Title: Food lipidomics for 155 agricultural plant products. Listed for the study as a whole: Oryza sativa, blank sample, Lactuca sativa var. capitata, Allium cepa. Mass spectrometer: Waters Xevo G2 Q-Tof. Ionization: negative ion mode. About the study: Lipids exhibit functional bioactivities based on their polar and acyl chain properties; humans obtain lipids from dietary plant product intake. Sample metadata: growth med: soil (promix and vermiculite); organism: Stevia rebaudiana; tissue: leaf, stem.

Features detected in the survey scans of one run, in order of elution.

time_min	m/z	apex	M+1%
8.46	696.471	6.0e2	-
8.47	144.882	3.6e2	-
8.47	123.057	1.9e2	-
8.48	937.534	3.6e2	-
8.48	734.473	2.5e2	-
8.48	871.618	2.3e2	-
8.49	136.049	4.7e2	-
8.49	833.534	1.7e2	-
8.49	320.718	3.5e2	-
8.50	732.450	1.7e2	-
8.51	101.933	5.7e2	-
8.51	127.051	2.8e2	-
8.51	282.921	1.5e2	-
8.51	124.050	5.3e2	-
8.52	197.808	3.4e2	-
8.52	187.942	1.7e2	-
8.53	694.448	6.0e2	-
8.53	322.716	3.1e2	-
8.53	148.050	2.1e2	-
8.54	758.475	1.8e2	-
8.54	134.037	1.5e2	-
8.55	144.885	4.6e2	-
8.55	791.420	2.1e2	-
8.55	101.937	3.6e2	-
8.55	754.420	2.1e2	-
8.56	691.424	3.4e2	-
8.56	197.812	2.0e2	-
8.56	157.938	2.1e2	-
8.57	697.471	6.0e2	-
8.57	144.882	4.2e2	-
8.57	769.434	2.7e2	-
8.58	125.035	3.1e2	-
8.59	756.449	1.6e2	-
8.59	793.445	3.1e2	-
8.59	139.007	1.5e2	-
8.60	694.459	6.1e2	-
8.60	691.445	3.9e2	-
8.60	698.488	2.3e2	-
8.61	180.841	6.0e2	-
8.61	194.081	2.0e2	-
8.62	195.810	2.2e2	-
8.62	669.453	5.6e2	-
8.62	753.421	2.0e2	-
8.62	144.882	5.0e2	-
8.62	791.412	1.9e2	-
8.64	696.480	5.1e2	-
8.64	937.540	4.0e2	-
8.64	952.517	2.7e2	-
8.64	322.712	2.1e2	-
8.64	199.812	1.7e2	-
8.64	187.943	2.6e2	-
8.64	699.498	2.4e2	-
8.65	101.933	4.2e2	-
8.65	870.634	3.2e2	-
8.65	670.455	2.8e2	-
8.65	148.051	2.1e2	-
8.65	938.548	2.0e2	-
8.65	692.440	2.0e2	-
8.66	951.505	1.6e2	-
8.67	697.496	4.4e2	-
8.67	698.488	2.9e2	-
8.68	123.056	4.0e2	-
8.68	124.050	2.1e2	-
8.68	673.484	1.7e2	-
8.69	136.050	2.9e2	-
8.69	148.053	1.8e2	-
8.69	110.039	1.7e2	-
8.70	697.480	5.0e2	-
8.70	691.428	2.9e2	-
8.70	769.442	2.3e2	-
8.70	320.712	2.0e2	-
8.71	144.881	4.5e2	-
8.71	137.011	4.2e2	-
8.71	791.433	1.7e2	-
8.71	139.008	1.7e2	-
8.71	127.014	1.5e2	-
8.71	696.467	6.1e2	-
8.72	669.448	6.3e2	-
8.72	670.475	3.6e2	-
8.72	937.541	4.3e2	-
8.72	694.457	5.8e2	-
8.72	732.446	3.3e2	-
8.72	756.439	3.3e2	-
8.72	734.443	2.7e2	-
8.73	123.059	1.9e2	-
8.74	180.830	5.9e2	-
8.74	142.882	2.6e2	-
8.74	833.511	1.9e2	-
8.74	101.935	3.1e2	-
8.74	485.291	2.4e2	-
8.75	672.475	6.4e2	-
8.75	124.054	2.2e2	-
8.75	322.715	2.2e2	-
8.75	127.053	2.1e2	-
8.76	618.627	1.7e2	-
8.76	245.954	1.5e2	-
8.76	130.039	1.8e2	-
8.76	691.441	3.1e2	-
8.77	938.551	2.6e2	-
8.77	195.814	3.2e2	-
8.77	106.043	1.8e2	-
8.77	159.977	1.8e2	-
8.77	769.425	1.5e2	-
8.78	734.465	2.0e2	-
8.79	617.627	7.1e2	-
8.79	187.944	2.8e2	-
8.79	144.883	2.7e2	-
8.79	833.507	2.3e2	-
8.80	793.432	2.5e2	-
8.80	699.502	2.0e2	-
8.81	144.879	3.0e2	-
8.81	670.460	3.2e2	-
8.81	617.615	3.1e2	-
8.81	320.714	2.5e2	-
8.82	101.935	2.6e2	-
8.82	758.463	2.1e2	-
8.82	122.035	1.7e2	-
8.82	696.473	6.6e2	-
8.84	691.450	2.8e2	-
8.84	692.424	1.5e2	-
8.84	195.812	2.0e2	-
8.84	692.441	3.3e2	-
8.85	148.053	2.6e2	-
8.85	871.634	2.2e2	-
8.85	245.947	2.0e2	-
8.85	698.478	2.0e2	-
8.85	938.531	1.9e2	-
8.86	937.536	2.7e2	-
8.87	672.464	4.8e2	-
8.87	673.485	3.7e2	-
8.87	694.456	6.3e2	-
8.87	669.449	6.0e2	-
8.88	318.719	1.5e2	-
8.89	672.475	6.7e2	-
8.89	139.007	2.4e2	-
8.89	137.009	2.2e2	-
8.89	691.440	2.8e2	-
8.89	180.840	6.8e2	-
8.89	201.962	4.0e2	-
8.89	142.884	2.3e2	-
8.90	734.463	4.4e2	-
8.90	698.483	4.6e2	-
8.90	322.712	2.3e2	-
8.91	320.719	2.2e2	-
8.91	125.036	1.7e2	-
8.91	669.459	6.3e2	-
8.91	791.424	1.5e2	-
8.91	182.839	2.5e2	-
8.92	134.032	2.2e2	-
8.92	201.956	2.6e2	-
8.93	120.057	2.3e2	-
8.93	139.013	2.0e2	-
8.93	124.052	1.8e2	-
8.93	134.040	5.3e2	-
8.93	187.942	3.3e2	-
8.94	106.041	2.0e2	-
8.94	219.845	3.4e2	-
8.94	938.542	3.0e2	-
8.94	148.056	2.8e2	-
8.94	197.810	2.2e2	-
8.94	195.812	2.2e2	-
8.94	112.999	2.1e2	-
8.96	699.495	2.1e2	-
8.96	756.440	1.6e2	-
8.97	106.036	2.3e2	-
8.97	320.720	4.2e2	-
8.98	696.470	6.3e2	-
8.98	137.036	2.6e2	-
8.98	791.424	3.2e2	-
8.98	182.839	1.8e2	-
8.99	694.460	5.4e2	-
8.99	157.937	5.5e2	-
8.99	106.041	3.0e2	-
8.99	146.968	1.5e2	-
8.99	673.487	4.0e2	-
8.99	485.281	2.2e2	-
8.99	729.420	1.9e2	-
8.99	136.051	1.7e2	-
9.00	937.528	2.5e2	-
9.00	698.490	3.0e2	-
9.00	691.437	2.6e2	-
9.01	142.882	2.3e2	-
9.01	870.622	2.2e2	-
9.01	123.059	1.8e2	-
9.01	110.031	1.6e2	-
9.01	195.812	3.3e2	-
9.01	152.045	2.0e2	-
9.02	1488.943	2.7e2	-
9.02	937.542	2.5e2	-
9.03	106.045	2.9e2	-
9.03	756.447	2.3e2	-
9.03	127.052	2.3e2	-
9.03	753.421	1.6e2	-
9.05	694.451	5.4e2	-
9.05	951.522	4.0e2	-
9.05	142.883	3.1e2	-
9.05	937.556	2.7e2	-
9.05	157.933	1.5e2	-
9.06	699.493	4.2e2	-
9.06	144.885	3.2e2	-
9.06	125.038	1.5e2	-
9.06	670.465	2.8e2	-
9.07	758.478	2.5e2	-
9.07	691.428	2.2e2	-
9.07	939.549	2.8e2	-
9.07	106.042	2.2e2	-
9.08	769.432	4.4e2	-
9.08	134.033	2.6e2	-
9.08	221.846	1.5e2	-
9.10	672.475	6.8e2	-
9.11	691.439	4.6e2	-
9.11	148.052	3.5e2	-
9.11	197.812	2.8e2	-
9.11	224.897	1.6e2	-
9.12	670.459	4.9e2	-
9.13	739.463	1.5e2	-
9.14	320.709	1.9e2	-
9.14	123.055	2.4e2	-
9.15	106.038	2.5e2	-
9.15	696.469	5.3e2	-
9.15	694.458	4.4e2	-
9.15	673.498	4.2e2	-
9.16	691.448	2.0e2	-
9.16	159.976	1.8e2	-
9.16	793.421	1.6e2	-
9.16	791.410	2.4e2	-
9.17	322.717	4.3e2	-
9.17	780.453	3.2e2	-
9.17	187.947	1.9e2	-
9.18	697.477	5.2e2	-
9.18	694.460	5.1e2	-
9.18	986.806	2.0e2	64
9.18	123.053	1.5e2	-
9.19	144.882	3.6e2	-
9.19	937.531	3.2e2	72
9.19	197.809	2.4e2	-
9.20	187.941	3.4e2	-
9.20	148.052	2.6e2	-
9.20	870.627	2.7e2	-
9.21	324.711	3.2e2	-
9.21	130.042	2.9e2	-
9.21	171.953	2.3e2	-
9.22	756.444	2.9e2	-
9.22	734.456	2.1e2	-
9.22	322.725	1.8e2	-
9.22	755.437	1.7e2	-
9.22	123.059	1.5e2	-
9.22	124.055	1.7e2	-
9.23	673.487	2.9e2	-
9.23	697.487	4.8e2	-
9.24	669.459	7.0e2	-
9.25	769.436	2.2e2	-
9.25	691.432	3.3e2	-
9.25	871.631	1.8e2	-
9.26	937.521	3.6e2	59
9.26	142.885	2.9e2	-
9.26	197.809	1.7e2	-
9.26	672.482	6.2e2	-
9.26	137.017	1.7e2	-
9.27	182.839	1.9e2	-
9.28	219.851	1.8e2	-
9.28	139.008	1.7e2	-
9.28	136.048	1.6e2	-
9.29	793.433	2.4e2	-
9.29	129.939	1.5e2	-
9.29	692.443	1.5e2	-
9.29	134.035	2.2e2	-
9.29	128.037	1.6e2	-
9.29	737.456	1.5e2	-
9.30	201.958	2.0e2	-
9.30	136.053	1.5e2	-
9.30	780.442	1.6e2	-
9.30	694.457	5.7e2	-
9.30	146.878	2.4e2	-
9.30	142.881	1.8e2	-
9.31	672.473	5.7e2	-
9.31	771.409	1.8e2	-
9.31	734.457	1.6e2	-
9.31	124.051	1.5e2	-
9.31	123.057	1.7e2	-
9.31	137.022	1.6e2	-
9.32	696.469	6.9e2	-
9.32	197.810	2.9e2	-
9.32	691.447	3.3e2	-
9.32	729.423	2.5e2	-
9.33	322.708	5.0e2	-
9.33	937.521	2.1e2	-
9.33	187.946	2.8e2	-
9.33	938.549	2.0e2	-
9.33	673.484	4.2e2	32
9.34	159.977	1.6e2	-
9.34	871.624	1.5e2	-
9.35	672.469	5.9e2	-
9.35	106.043	1.8e2	-
9.35	110.035	1.8e2	-
9.36	670.450	3.5e2	-
9.36	734.468	2.4e2	-
9.36	197.811	2.2e2	-
9.36	320.720	1.7e2	-
9.36	124.055	1.5e2	-
9.36	1430.042	3.8e2	-
9.37	938.559	2.1e2	-
9.37	112.998	1.7e2	-
9.38	670.462	3.6e2	-
9.38	700.493	2.0e2	-
9.38	756.440	2.6e2	-
9.38	187.941	2.2e2	-
9.39	106.041	3.5e2	-
9.39	144.882	3.6e2	-
9.39	691.432	3.1e2	-
9.40	758.471	1.5e2	-
9.40	769.444	1.9e2	-
9.40	324.707	1.8e2	-
9.40	938.535	2.7e2	-
9.40	1431.051	1.7e2	-
9.41	791.430	2.5e2	-
9.41	199.808	1.7e2	-
9.42	734.467	2.3e2	32
9.42	124.052	1.8e2	-
9.43	144.879	3.6e2	-
9.43	130.040	1.9e2	-
9.43	485.288	1.7e2	-
9.43	698.477	1.5e2	-
9.44	696.471	5.7e2	-
9.45	142.882	2.9e2	-
9.45	137.035	1.9e2	-
9.46	751.400	3.0e2	-
9.46	320.722	3.0e2	-
9.46	973.864	2.7e2	-
9.46	195.814	2.4e2	-
9.47	769.424	2.3e2	-
9.47	201.958	1.8e2	-
9.47	694.458	4.5e2	-
9.47	700.503	2.1e2	-
9.47	180.841	7.2e2	-
9.47	698.490	2.5e2	-
9.48	124.054	2.5e2	-
9.48	670.465	2.1e2	-
9.49	793.432	2.2e2	-
9.49	107.026	1.9e2	-
9.49	142.883	1.9e2	-
9.49	187.941	1.7e2	-
9.49	136.051	3.2e2	-
9.49	137.012	1.8e2	-
9.49	937.547	1.8e2	-
9.49	146.966	2.1e2	-
9.49	485.294	1.9e2	-
9.49	938.536	1.8e2	-
9.52	937.529	3.3e2	-
9.52	973.854	2.5e2	-
9.52	182.837	2.0e2	-
9.52	696.466	6.2e2	-
9.52	195.808	1.7e2	-
9.53	136.052	2.2e2	-
9.53	697.489	4.5e2	-
9.53	780.459	2.4e2	-
9.54	106.044	2.0e2	-
9.54	144.880	2.7e2	-
9.54	219.842	1.5e2	-
9.55	670.451	4.6e2	-
9.55	142.883	3.6e2	-
9.55	697.476	3.4e2	-
9.55	870.627	2.9e2	-
9.56	187.944	2.6e2	-
9.56	148.050	2.6e2	-
9.57	123.060	1.6e2	-
9.57	124.050	1.8e2	-
9.58	159.974	1.9e2	-
9.58	699.509	1.8e2	-
9.58	734.467	2.1e2	-
9.58	142.879	1.9e2	-
9.59	698.500	2.0e2	-
9.59	758.477	1.6e2	-
9.59	939.538	2.9e2	-
9.60	180.841	7.4e2	-
9.60	112.998	2.0e2	-
9.61	187.940	3.1e2	-
9.61	791.419	2.0e2	-
9.62	691.434	3.2e2	-
9.62	670.451	3.4e2	-
9.62	127.050	2.0e2	-
9.62	139.008	1.8e2	-
9.62	231.938	1.5e2	-
9.64	669.453	5.8e2	-
9.64	134.037	1.8e2	-
9.65	129.021	2.0e2	-
9.65	182.839	1.9e2	-
9.65	692.438	1.8e2	-
9.66	144.884	2.7e2	-
9.66	106.043	2.1e2	-
9.66	125.036	2.0e2	-
9.66	201.957	1.9e2	-
9.67	674.478	1.5e2	-
9.68	110.038	2.1e2	-
9.68	148.050	1.8e2	-
9.68	219.841	1.6e2	-
9.69	197.806	3.0e2	-
9.69	672.475	5.6e2	-
9.69	197.808	1.9e2	-
9.69	951.503	1.7e2	-
